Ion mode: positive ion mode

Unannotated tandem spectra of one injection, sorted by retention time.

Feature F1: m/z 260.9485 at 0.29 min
135.0028[100]
80.9480[32]
82.9450[18]
203.0150[9]
87.9769[3]
149.0186[2]
105.0035[2]
136.0063[1]
203.0524[1]
132.9872[1]
140.9035[1]
143.0315[1]
142.9827[1]
62.9821[1]
142.9006[1]

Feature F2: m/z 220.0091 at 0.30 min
162.0502[100]
177.0610[16]
162.0140[10]
82.9450[8]
159.0506[6]
80.9480[3]
87.9770[3]
163.0537[3]
203.0373[2]
90.9766[2]
62.9821[2]
160.0346[1]
203.0536[1]
120.0032[1]

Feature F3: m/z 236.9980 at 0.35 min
132.9872[100]
236.9982[27]
103.0130[21]
62.9821[12]
147.0028[11]
176.0659[9]
156.9875[5]
131.0080[5]
174.9981[3]
218.9877[2]
190.9931[2]
176.9771[2]
177.0699[1]

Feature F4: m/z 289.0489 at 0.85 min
261.0544[100]
279.0646[36]
217.0651[23]
235.0755[17]
192.0330[12]
215.0499[9]
84.9597[7]
243.0442[7]
237.9086[6]
56.9654[5]
206.0486[4]
262.0584[4]
90.9769[4]
233.0595[4]
227.2010[4]
174.0228[4]
248.9012[3]
192.9111[3]
266.9109[2]
210.9217[1]
102.9700[1]
289.0493[1]
222.0434[1]
280.0677[1]
132.0806[1]
248.9731[1]
265.9036[1]
257.9177[1]

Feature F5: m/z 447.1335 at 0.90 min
261.0542[100]
279.0651[31]
447.1310[14]
217.0647[14]
430.1087[12]
402.1129[7]
262.0573[5]
243.0436[5]
316.0590[4]
235.0764[4]
192.0328[4]
170.2071[4]
249.0611[3]
232.8250[3]
402.1714[3]
101.9722[3]
275.0458[3]
121.8576[3]
126.8763[3]
53.0152[3]

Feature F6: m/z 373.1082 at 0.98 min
261.0544[100]
279.0655[37]
217.0653[19]
175.0349[11]
363.0222[9]
192.0328[8]
220.9055[7]
350.9661[7]
215.0517[6]
233.9587[6]
159.8132[5]
73.9724[4]
50.9568[4]

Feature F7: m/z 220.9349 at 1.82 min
90.9767[100]
196.9400[14]
174.9851[12]
192.9498[5]
190.9532[5]
194.9427[4]
102.0915[3]
105.0470[3]
73.9043[3]
58.9021[2]
56.0589[2]

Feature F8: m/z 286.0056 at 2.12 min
199.0279[100]
280.9995[76]
262.9892[75]
181.0175[38]
217.0381[21]
240.9102[7]
138.0801[5]
87.0155[5]
244.9803[5]
177.2083[5]
52.0603[4]

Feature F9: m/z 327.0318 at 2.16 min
262.9894[100]
281.0000[99]
199.0279[71]
181.0169[32]
286.0052[16]
304.0146[14]
244.9786[9]
89.0596[8]
217.0383[8]
298.9348[6]
226.9147[5]
270.8948[5]
201.0423[5]
299.0097[5]
57.0706[4]
183.0325[4]
197.9180[4]
70.0654[4]

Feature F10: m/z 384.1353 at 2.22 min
297.0662[100]
192.0565[39]
191.0488[19]
212.1049[11]
281.0714[11]
384.1355[9]
298.0687[9]
310.0987[8]
325.1202[5]
340.1468[5]
324.1132[5]
325.0606[1]
203.2514[1]

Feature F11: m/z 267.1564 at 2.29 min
267.1564[100]
220.9065[6]
199.0288[5]
244.8855[4]
216.8927[4]
91.9247[3]
84.9596[3]
234.9033[3]
95.0857[3]
103.0541[3]

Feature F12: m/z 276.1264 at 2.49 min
134.0964[100]
163.0754[70]
181.0859[60]
135.0804[56]
259.0996[40]
199.0964[33]
121.0648[18]
93.0699[18]
117.0698[17]
153.0912[13]
91.0542[7]
248.1396[7]
87.0554[7]
107.0857[5]
107.0492[5]
162.0917[5]
164.0789[4]
145.0647[4]
182.0893[3]
213.0586[3]
79.0544[3]
136.0840[3]
184.0722[3]
115.0501[3]
241.0896[3]
260.1035[2]
119.0857[2]
171.0477[1]

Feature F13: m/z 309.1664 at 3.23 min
309.1664[100]
245.0694[23]
263.0801[12]
227.0595[5]
59.0495[3]
276.2979[3]
231.2156[3]
63.9307[2]
85.1198[2]

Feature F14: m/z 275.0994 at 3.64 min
275.0997[100]
210.9505[20]
139.0480[18]
228.9604[13]
232.9282[10]
243.0989[8]
250.9388[8]
84.9599[5]
99.9874[4]
117.9975[3]
241.9367[3]
168.1820[2]
114.0280[2]
182.0423[2]

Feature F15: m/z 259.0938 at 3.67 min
259.0939[100]
119.0492[35]
212.0323[24]
211.0281[19]
230.0421[17]
190.9530[13]
235.0079[6]
195.9584[6]
172.9419[6]
229.0385[5]
213.9691[4]
84.9596[4]
56.9653[3]
172.8449[3]

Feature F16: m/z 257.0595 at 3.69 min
211.0279[100]
229.0385[51]
140.0682[15]
193.0169[8]
56.9653[6]
234.0438[6]
212.0313[4]
119.0492[4]
230.0426[2]
235.0083[2]
252.0540[2]
175.0059[1]
232.9283[1]

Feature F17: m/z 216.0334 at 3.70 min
211.0277[100]
157.0261[79]
56.9653[26]
193.0160[4]
123.0797[3]
151.9379[2]
67.0546[2]
95.0854[2]
175.1172[2]
133.8902[2]
59.9815[2]
138.8471[2]
59.8974[2]

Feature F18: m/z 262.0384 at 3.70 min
211.0279[100]
229.0386[52]
240.0608[18]
119.0491[11]
193.0162[9]
56.9653[6]
90.9767[6]
217.0455[5]
212.0314[4]
215.0210[4]
239.0223[4]
84.9598[4]
234.0434[4]
257.0340[2]
116.0530[2]
222.0502[1]
102.9703[1]
255.9598[1]
215.0507[1]

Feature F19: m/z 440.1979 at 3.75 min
353.1298[100]
192.0566[45]
366.1611[23]
440.1980[14]
191.0488[12]
337.1342[11]
354.1334[10]
268.1669[5]
381.1835[4]
380.1766[3]
396.2068[3]
193.0601[2]
367.1661[1]

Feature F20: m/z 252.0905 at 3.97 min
247.0852[100]
229.0744[38]
203.0953[28]
221.1064[16]
56.9654[4]
95.0859[2]
201.0795[2]
248.0876[2]
210.9488[2]
115.0073[2]
175.0647[2]
211.0642[2]
59.0497[2]

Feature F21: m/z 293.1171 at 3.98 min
247.0852[100]
229.0747[40]
203.0957[14]
168.1023[9]
248.0886[7]
221.1065[6]
265.0961[5]
56.9653[2]
153.1275[2]
135.1175[2]
84.9601[2]
101.0596[2]
252.0911[2]
195.0607[1]
230.0795[1]
270.1006[1]
106.0339[1]
109.1012[1]
154.1318[1]
240.0485[1]
81.0700[1]
74.0965[1]

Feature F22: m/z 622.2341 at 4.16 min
576.2269[100]
622.2294[33]
577.2349[20]
365.1388[6]
115.8952[5]
50.9069[3]

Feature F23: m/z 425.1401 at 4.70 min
384.1152[100]
402.1261[33]
90.9767[29]
220.9340[16]
288.9221[6]
385.1165[5]
179.1431[4]
140.0680[4]
176.0658[4]

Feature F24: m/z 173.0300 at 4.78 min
150.0142[100]
122.0192[58]
132.0036[17]
99.0031[9]
148.9768[7]
149.9403[6]
130.0397[4]
130.9666[4]
86.0965[3]
125.9611[3]
173.0303[2]
97.0076[2]
72.0811[2]
107.9503[2]
109.1015[2]
131.9297[1]
90.9033[1]

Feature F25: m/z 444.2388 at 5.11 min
58.0656[100]
59.0608[38]
105.0699[14]
121.0647[4]

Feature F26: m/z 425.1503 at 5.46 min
425.1480[100]
90.9766[51]
220.9354[26]
288.9206[19]
123.0417[3]
86.0968[3]
343.1965[3]
196.9350[3]
145.8507[3]

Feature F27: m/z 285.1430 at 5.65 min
62.9821[100]
285.1436[87]
104.9924[12]
119.0492[11]
132.9869[6]
243.1129[6]
88.9974[5]
249.1852[3]
93.0702[2]
109.1014[2]
239.1500[2]
80.9481[2]
67.0545[2]
81.0697[2]
119.0856[2]
131.0707[1]
95.0859[1]
57.0703[1]

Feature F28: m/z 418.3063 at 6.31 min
132.0768[100]
90.0550[26]
418.3065[22]
114.0662[4]
133.0807[2]

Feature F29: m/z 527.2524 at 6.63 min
361.2054[100]
379.2159[67]
333.2095[50]
351.2201[41]
337.2047[26]
84.9596[22]
319.1941[19]
391.2163[11]
362.2083[11]
393.2316[10]
380.2188[9]
345.2094[5]
104.1069[4]
334.2092[4]
116.9859[4]
402.2302[3]
374.2325[3]
255.0871[3]
78.9614[2]
95.0855[2]
88.0961[2]

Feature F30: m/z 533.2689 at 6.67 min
104.9924[100]
367.2230[27]
465.2821[21]
116.9923[13]
135.0031[11]
325.2116[10]
339.2266[9]
104.1070[8]
176.9927[3]
195.0037[3]
397.2347[3]
466.2853[2]
62.9821[2]
319.9150[2]
90.9766[2]
357.1824[2]
128.9309[2]
127.8554[1]
56.0062[1]

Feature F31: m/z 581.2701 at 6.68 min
104.9924[100]
140.0684[60]
415.2205[44]
513.2834[14]
135.0029[10]
104.1068[9]
451.4558[9]
351.6991[8]
387.2270[8]
522.2291[8]
110.8932[7]
102.9473[7]

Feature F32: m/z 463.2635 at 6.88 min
104.9924[100]
116.9924[10]
184.0738[7]
343.2257[6]
95.0856[4]
176.9931[4]
135.0026[3]
155.0104[3]
59.0499[2]
96.0891[2]
172.9529[2]
440.2016[2]
236.2662[2]
94.9457[2]
315.2278[2]
227.8973[2]
376.6842[2]
62.9819[2]

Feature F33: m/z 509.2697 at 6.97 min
105.0700[100]
104.9924[96]
441.2832[25]
367.3208[14]
90.9768[13]
106.0735[7]
209.1329[7]
135.0029[7]
343.2222[6]
116.9927[6]
158.9644[5]
104.1070[4]
119.0492[4]
95.0854[4]
123.1163[4]
121.0642[4]
93.0705[4]
150.1434[3]
168.0240[3]
62.0604[3]
115.9270[3]
95.9893[3]
85.0288[3]
57.0807[3]

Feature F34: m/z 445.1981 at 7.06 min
445.1981[100]
90.9769[11]
86.0967[9]
91.9302[7]
400.8764[7]
358.4234[6]

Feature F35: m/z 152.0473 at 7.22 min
88.0043[100]
97.0096[86]
152.0474[77]
87.0042[39]
111.0203[29]
115.9641[27]
88.0232[24]
59.0734[23]
100.0144[23]
133.9747[22]
89.0019[19]
98.0072[19]
128.0191[17]
138.9800[14]
113.9637[13]
58.0656[13]
78.9987[11]
106.0149[8]
111.9682[7]
129.0203[6]
112.0178[6]
131.9742[5]
116.9719[5]
100.0243[5]
135.9703[4]
117.9599[4]
105.0035[4]
109.0193[3]

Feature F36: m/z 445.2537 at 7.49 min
377.2664[100]
90.9767[33]
378.2694[14]
292.8725[1]
154.1247[1]
431.8818[1]
425.2170[1]
67.0542[1]

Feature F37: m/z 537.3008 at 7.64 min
104.9923[100]
469.3134[15]
371.2561[11]
135.0026[10]
90.9768[6]
116.9925[5]
129.9874[4]
62.9821[3]
329.2410[3]
492.0053[3]
205.9803[3]
327.1259[3]
208.1142[3]
384.2869[3]
270.2887[3]

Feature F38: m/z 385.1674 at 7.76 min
189.0058[100]
140.9846[47]
174.9900[46]
169.0159[32]
155.0002[29]
166.9999[28]
143.0002[28]
211.0265[26]
186.9904[26]
215.0203[23]
131.0002[21]
209.0105[21]
157.0162[19]
183.0314[19]
170.9951[18]
205.0142[18]
181.0161[17]
237.0418[17]
177.0210[17]
190.9989[16]
179.0007[15]
201.0051[15]
185.0101[14]
207.0309[14]
191.0371[14]
385.1705[13]
197.0111[12]
229.0528[12]

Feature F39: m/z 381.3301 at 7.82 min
381.3302[100]
145.0427[21]
129.0479[17]
363.3188[8]
365.2994[5]
131.0274[2]
347.2892[2]
206.9177[1]
142.0904[1]

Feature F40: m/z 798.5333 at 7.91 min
184.0735[100]
86.0966[35]
162.9557[22]
146.9818[14]
185.0769[10]
124.9999[5]
739.4705[4]
87.0999[3]
81.0702[2]
186.0773[2]
60.0812[2]
71.0733[1]
67.0545[1]
57.0706[1]
147.1035[1]
71.0858[1]
104.1074[1]
83.0854[1]
601.1673[1]
522.5857[1]
95.0856[1]

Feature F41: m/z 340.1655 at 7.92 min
191.0010[100]
176.9856[43]
187.0061[29]
205.0169[29]
227.0370[29]
337.1472[20]
241.0537[18]
192.0026[18]
172.9910[17]
201.0218[16]
132.9954[16]
228.0397[15]
171.0117[15]
340.1666[14]
203.0014[13]
185.0271[12]
183.0478[12]
169.0318[11]
159.0119[8]
173.0271[8]
213.0221[7]
144.9959[7]
255.0686[7]
167.0167[6]
192.9987[6]
211.0064[6]
197.0634[6]
155.0166[5]

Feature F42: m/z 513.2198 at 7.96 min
445.2329[100]
373.2118[79]
446.2357[13]
374.2159[9]
90.9765[2]

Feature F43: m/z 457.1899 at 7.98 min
202.1076[100]
184.8892[51]
252.8761[33]
320.8618[9]
243.0152[8]
90.9771[7]
67.0547[6]
184.0968[6]
157.0163[6]
265.8183[6]
140.9841[6]
439.6661[5]
189.0069[5]
60.0127[4]
51.0118[4]

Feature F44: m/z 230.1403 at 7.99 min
230.1402[100]
148.0871[22]
121.9728[18]
165.9632[18]
184.8890[16]
189.1134[7]
120.9646[4]
58.0010[2]

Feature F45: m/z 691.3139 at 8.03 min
691.3149[100]
184.0736[86]
185.0770[15]
86.0967[8]
181.0259[5]
164.0805[4]

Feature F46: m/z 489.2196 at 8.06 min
421.2329[100]
349.2118[59]
422.2360[14]
90.9767[9]
226.9530[7]
158.9641[5]
80.9482[5]
350.2146[5]
105.0698[3]
216.9240[2]
434.8049[1]
132.9100[1]
71.0937[1]

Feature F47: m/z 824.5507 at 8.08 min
184.0734[100]
86.0965[29]
162.9559[17]
146.9818[17]
185.0771[5]
237.1022[3]
420.2508[3]
580.6600[3]
174.2102[3]
533.2137[3]
374.6867[3]
401.3020[3]
106.0648[2]
117.9903[2]

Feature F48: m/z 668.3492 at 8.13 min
397.2330[100]
325.2106[22]
89.0601[12]
465.2203[7]
112.9940[5]
382.1212[4]
177.1124[4]
89.9034[4]

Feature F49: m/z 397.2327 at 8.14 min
397.2330[100]
325.2114[77]
326.2150[7]
116.9922[3]
184.0735[2]

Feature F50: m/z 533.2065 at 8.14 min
397.2330[100]
325.2112[41]
398.2356[10]
326.2160[4]
325.2478[1]
330.0795[1]

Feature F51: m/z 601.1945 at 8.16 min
397.2329[100]
325.2116[27]
398.2364[11]
465.2243[2]
340.6707[2]
228.9394[2]
294.0256[2]
184.8047[2]
121.8589[2]
68.9375[2]
69.9003[1]
54.9053[1]
